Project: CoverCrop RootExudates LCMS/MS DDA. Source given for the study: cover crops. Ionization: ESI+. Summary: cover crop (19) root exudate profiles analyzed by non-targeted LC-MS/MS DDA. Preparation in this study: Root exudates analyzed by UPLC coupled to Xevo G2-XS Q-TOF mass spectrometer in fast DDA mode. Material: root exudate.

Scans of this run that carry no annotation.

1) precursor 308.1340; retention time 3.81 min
mz[293.1507]=100;mz[293.1359]=93;mz[224.1045]=56;mz[294.1487]=33;mz[247.1369]=27;mz[293.0790]=18;mz[276.1399]=18;mz[281.1309]=16;mz[147.0329]=13;mz[119.0872]=13

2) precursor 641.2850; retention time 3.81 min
mz[597.4798]=100;mz[633.2303]=33;mz[463.3614]=29;mz[405.2076]=27;mz[503.3457]=26;mz[472.5443]=23;mz[454.2350]=21;mz[578.7836]=21;mz[369.2891]=20;mz[618.7833]=18

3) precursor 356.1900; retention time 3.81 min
mz[116.1087]=100;mz[239.0584]=100;mz[140.0760]=99;mz[114.0907]=98;mz[338.1725]=76;mz[171.0871]=69;mz[173.0708]=66;mz[114.0975]=63;mz[320.1854]=58;mz[131.0867]=49

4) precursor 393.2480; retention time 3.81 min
mz[243.1735]=100;mz[72.0827]=80;mz[211.1099]=76;mz[183.1136]=63;mz[251.1452]=60;mz[135.1229]=60;mz[105.1137]=57;mz[183.1237]=54;mz[375.2769]=54;mz[151.0839]=50

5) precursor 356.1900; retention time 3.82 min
mz[204.0989]=100;mz[338.2243]=77;mz[191.0730]=76;mz[83.0549]=72;mz[238.1457]=72;mz[356.1928]=71;mz[91.0610]=70;mz[219.0335]=64;mz[167.0820]=60;mz[191.0657]=57

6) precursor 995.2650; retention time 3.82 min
mz[742.3439]=100;mz[990.9741]=95;mz[903.9270]=83;mz[984.1948]=80;mz[990.4339]=62;mz[891.9174]=60;mz[162.0632]=57;mz[993.2430]=57;mz[639.6374]=53;mz[990.7043]=53

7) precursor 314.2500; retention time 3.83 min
mz[213.1972]=100;mz[114.0909]=61;mz[100.1186]=57;mz[130.0493]=45;mz[212.2129]=41;mz[100.1114]=40;mz[84.0499]=30;mz[216.1073]=22;mz[166.1224]=21;mz[205.1316]=21

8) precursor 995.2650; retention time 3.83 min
mz[990.9484]=100;mz[934.4540]=95;mz[865.7665]=44;mz[130.1073]=42;mz[990.7286]=38;mz[663.4106]=36;mz[814.2577]=33;mz[952.9315]=33;mz[984.2023]=32;mz[136.0755]=31

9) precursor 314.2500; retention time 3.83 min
mz[114.0934]=100;mz[213.1968]=50;mz[166.1265]=46;mz[213.2115]=42;mz[100.1139]=38;mz[230.2245]=35;mz[130.0568]=28;mz[165.1422]=23;mz[152.0373]=22;mz[132.0995]=19

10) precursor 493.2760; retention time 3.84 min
mz[379.2705]=100;mz[379.2884]=25;mz[317.1769]=11;mz[352.1162]=10;mz[380.2776]=10;mz[407.1305]=9;mz[407.1980]=9;mz[121.1048]=8;mz[84.0423]=8;mz[463.6587]=8

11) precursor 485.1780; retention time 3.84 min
mz[173.1040]=100;mz[295.0998]=84;mz[113.0723]=83;mz[321.0831]=77;mz[114.0911]=76;mz[114.0977]=60;mz[156.0811]=48;mz[467.2637]=42;mz[467.2082]=40;mz[295.0890]=39

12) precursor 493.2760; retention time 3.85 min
mz[379.2732]=100;mz[380.2733]=11;mz[93.0337]=10;mz[151.1001]=6;mz[468.1280]=6;mz[338.6675]=5;mz[365.1707]=5;mz[458.3089]=5;mz[139.0644]=5;mz[332.1217]=5

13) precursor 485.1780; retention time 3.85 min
mz[295.1014]=100;mz[321.0745]=56;mz[173.1007]=53;mz[173.1103]=40;mz[70.0681]=38;mz[340.2693]=36;mz[340.2539]=30;mz[467.2132]=29;mz[139.0885]=28;mz[228.1509]=28

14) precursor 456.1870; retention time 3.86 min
mz[155.0967]=100;mz[342.1604]=81;mz[440.3179]=72;mz[215.0148]=64;mz[264.1585]=63;mz[149.0264]=57;mz[411.1547]=56;mz[114.0918]=55;mz[312.0931]=51;mz[121.0833]=50

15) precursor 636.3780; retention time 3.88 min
mz[325.1041]=100;mz[583.0982]=81;mz[274.1416]=76;mz[257.1056]=75;mz[565.1008]=75;mz[627.7888]=72;mz[74.0753]=68;mz[240.1896]=58;mz[618.3124]=57;mz[89.0594]=54

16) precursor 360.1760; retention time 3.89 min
mz[201.1275]=100;mz[87.1057]=18;mz[156.1072]=17;mz[184.0975]=15;mz[86.0963]=13;mz[142.1126]=12;mz[141.1079]=11;mz[183.1135]=11;mz[97.0661]=11;mz[174.1128]=10

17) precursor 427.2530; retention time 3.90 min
mz[409.2701]=100;mz[391.2606]=68;mz[356.2260]=35;mz[392.2585]=29;mz[392.2396]=28;mz[87.0957]=23;mz[138.1308]=23;mz[374.2440]=22;mz[206.1171]=21;mz[270.1623]=21

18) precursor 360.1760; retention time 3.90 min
mz[201.1224]=100;mz[86.0964]=40;mz[141.1028]=30;mz[127.0517]=22;mz[156.1034]=20;mz[325.1004]=18;mz[151.1207]=17;mz[315.0896]=17;mz[184.1069]=14;mz[174.1168]=14

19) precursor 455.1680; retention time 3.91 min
mz[265.0856]=100;mz[437.1863]=90;mz[291.0651]=75;mz[113.0707]=57;mz[455.1738]=46;mz[283.0986]=43;mz[155.0933]=42;mz[292.0754]=32;mz[70.0661]=31;mz[173.0987]=22

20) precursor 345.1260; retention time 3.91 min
mz[197.0250]=100;mz[215.0380]=56;mz[216.0389]=41;mz[215.0282]=40;mz[268.1040]=32;mz[115.0886]=31;mz[286.1215]=30;mz[286.1057]=30;mz[310.1266]=19;mz[181.1086]=19

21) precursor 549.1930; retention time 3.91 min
mz[491.2092]=100;mz[531.3101]=69;mz[491.2293]=51;mz[318.1841]=43;mz[485.2445]=40;mz[200.0894]=33;mz[504.1754]=31;mz[145.0648]=31;mz[492.8539]=30;mz[167.1185]=29

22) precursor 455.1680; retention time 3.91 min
mz[265.0884]=100;mz[291.0672]=45;mz[437.1869]=42;mz[113.0742]=35;mz[155.0923]=31;mz[403.1281]=19;mz[173.1026]=16;mz[266.0894]=14;mz[70.0664]=13;mz[263.0706]=10

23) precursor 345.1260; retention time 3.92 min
mz[268.0981]=100;mz[215.0356]=75;mz[197.0243]=40;mz[215.0422]=37;mz[264.1257]=33;mz[115.0881]=31;mz[286.1234]=30;mz[171.0584]=26;mz[300.0904]=22;mz[327.2135]=17

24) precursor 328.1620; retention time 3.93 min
mz[237.1517]=100;mz[310.1801]=64;mz[195.1070]=25;mz[253.1083]=16;mz[267.1294]=15;mz[210.1286]=14;mz[209.1184]=13;mz[196.1082]=11;mz[238.1553]=11;mz[311.1882]=10

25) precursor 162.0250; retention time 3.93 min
mz[91.0544]=100;mz[116.0495]=89;mz[116.0574]=48;mz[89.0407]=40;mz[117.0521]=33;mz[91.0607]=32;mz[118.0626]=30;mz[144.0462]=19;mz[146.0987]=17;mz[80.9492]=11

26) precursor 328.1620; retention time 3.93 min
mz[237.1519]=100;mz[310.1816]=70;mz[196.1131]=40;mz[210.1280]=24;mz[208.1131]=23;mz[195.1004]=18;mz[267.1264]=15;mz[195.1118]=14;mz[268.1327]=13;mz[210.1397]=12

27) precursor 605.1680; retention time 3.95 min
mz[443.1387]=100;mz[443.1237]=48;mz[363.1087]=44;mz[451.2919]=44;mz[514.2550]=40;mz[558.3295]=34;mz[366.1389]=28;mz[328.1919]=25;mz[444.1351]=25;mz[521.1484]=25

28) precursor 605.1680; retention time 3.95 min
mz[443.1354]=100;mz[351.1023]=69;mz[175.0398]=34;mz[429.1986]=30;mz[481.1951]=25;mz[444.1450]=23;mz[365.1166]=20;mz[381.1222]=19;mz[433.3696]=19;mz[494.0256]=19

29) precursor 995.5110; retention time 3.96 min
mz[995.4988]=100;mz[297.1575]=85;mz[976.7700]=77;mz[987.2204]=71;mz[938.4865]=70;mz[651.3480]=64;mz[455.1981]=60;mz[985.8918]=57;mz[774.7880]=56;mz[891.1838]=56

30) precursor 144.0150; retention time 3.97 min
mz[116.0523]=100;mz[89.0390]=86;mz[116.0466]=38;mz[115.0522]=18;mz[89.0461]=14;mz[127.0598]=9;mz[115.0585]=8;mz[129.0718]=8;mz[90.0451]=5;mz[117.0488]=5
